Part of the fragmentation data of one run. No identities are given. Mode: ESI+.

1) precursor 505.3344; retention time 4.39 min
505.335 100
502.941 2
502.301 3
502.061 2
466.244 2
441.920 2
441.158 2
426.240 2
409.138 2
392.723 2
307.061 3
302.986 2
282.995 2
277.087 2
231.111 2
189.123 2
187.115 2
161.137 2
156.038 2
155.071 2
139.079 2
134.086 2

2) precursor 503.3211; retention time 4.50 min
503.319 100
490.458 7
487.293 13
485.790 8
483.791 7
467.134 7
465.276 9
461.185 8
452.115 9
442.714 13
439.173 9
412.319 8
389.726 7
295.149 10
252.136 9
250.826 10
239.106 7
219.146 7
215.140 9
207.127 9
188.101 8
158.111 7

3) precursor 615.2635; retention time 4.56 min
615.267 100
613.292 8
558.020 11
452.528 10
437.209 8
384.245 9
309.195 19
303.204 10
295.693 10
274.142 8
227.171 8
199.128 10
183.144 14
177.115 11
166.083 10
155.098 8
148.077 11
133.085 32
118.863 8
101.025 8
89.060 30
87.046 13

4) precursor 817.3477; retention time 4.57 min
817.346 100
812.688 2
795.623 2
666.671 2
620.690 2
603.083 2
599.898 2
469.778 2
456.204 2
403.445 2
400.266 2
269.155 2
259.859 2
237.151 2
231.760 2
199.110 2
183.104 2
167.108 3
145.100 2
137.063 2
89.059 3
81.036 2

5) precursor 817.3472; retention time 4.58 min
817.346 100
814.485 2
814.401 2
799.313 2
787.131 2
742.817 2
727.732 2
726.644 2
700.371 1
689.299 2
671.283 2
647.366 2
455.192 2
414.275 2
378.249 2
353.194 2
302.180 2
229.135 2
218.113 2
197.119 1
175.798 2
119.091 2

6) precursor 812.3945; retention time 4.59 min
812.390 54
686.155 31
622.017 28
604.184 27
540.978 25
460.493 27
451.160 26
436.288 24
435.249 23
433.209 40
389.174 35
361.227 25
310.151 29
217.111 58
201.127 31
191.149 23
175.109 54
173.129 25
155.071 100
89.058 35
84.056 26
79.056 24

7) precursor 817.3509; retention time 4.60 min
817.348 100
814.872 3
794.981 3
771.340 4
748.217 3
745.429 3
736.014 3
720.756 3
703.089 5
672.285 4
588.470 3
440.801 3
431.268 3
402.258 3
323.032 3
190.116 3
175.077 2
155.070 3
147.117 2
138.053 3
133.064 4
81.071 3

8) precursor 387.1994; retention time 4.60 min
387.199 100
385.251 5
371.244 4
342.192 3
341.190 12
339.163 3
338.915 3
337.070 4
331.260 3
331.020 5
283.146 3
275.196 3
267.075 3
256.102 3
254.070 4
251.203 4
231.175 4
211.134 3
197.142 4
188.973 3
166.123 3
105.067 3

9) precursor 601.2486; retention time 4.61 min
601.248 46
585.236 7
584.239 21
583.236 100
578.272 4
567.572 5
287.176 6
265.174 5
217.054 5
182.086 5
177.116 6

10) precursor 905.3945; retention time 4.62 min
905.400 100
839.894 2
837.161 2
818.699 3
774.591 2
690.301 4
570.175 2
542.969 3
490.170 3
471.303 2
422.280 2
405.264 2
341.205 3
307.193 3
257.045 2
255.149 3
182.127 2
167.107 4
149.054 3
122.061 3
83.048 5
79.053 5

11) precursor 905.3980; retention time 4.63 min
905.401 100
902.438 2
857.798 2
857.556 1
810.506 1
789.903 1
770.180 1
597.230 1
496.568 1
473.208 1
399.212 1
336.140 1
329.206 1
284.117 1
261.145 1
234.133 1
209.129 2
179.106 2
177.089 1
155.070 1
128.081 1
83.053 1

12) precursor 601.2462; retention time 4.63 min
601.245 42
599.331 7
585.245 6
584.240 30
583.241 100
581.339 7
571.013 6
449.777 6
275.178 6
254.100 6
249.183 8
246.108 9
245.119 6
235.060 10
232.127 6
185.140 5
155.099 10
147.045 6
121.103 9
116.071 5
115.075 6
79.051 5

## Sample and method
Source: Homo sapiens
Acquired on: maXis
Study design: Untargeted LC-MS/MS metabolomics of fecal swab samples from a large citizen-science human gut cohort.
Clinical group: unhealthy (not otherwise specified)
Material: feces
Extract: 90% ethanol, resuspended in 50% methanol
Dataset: AmericanGut3K dataset
Tags: Fecal
Repository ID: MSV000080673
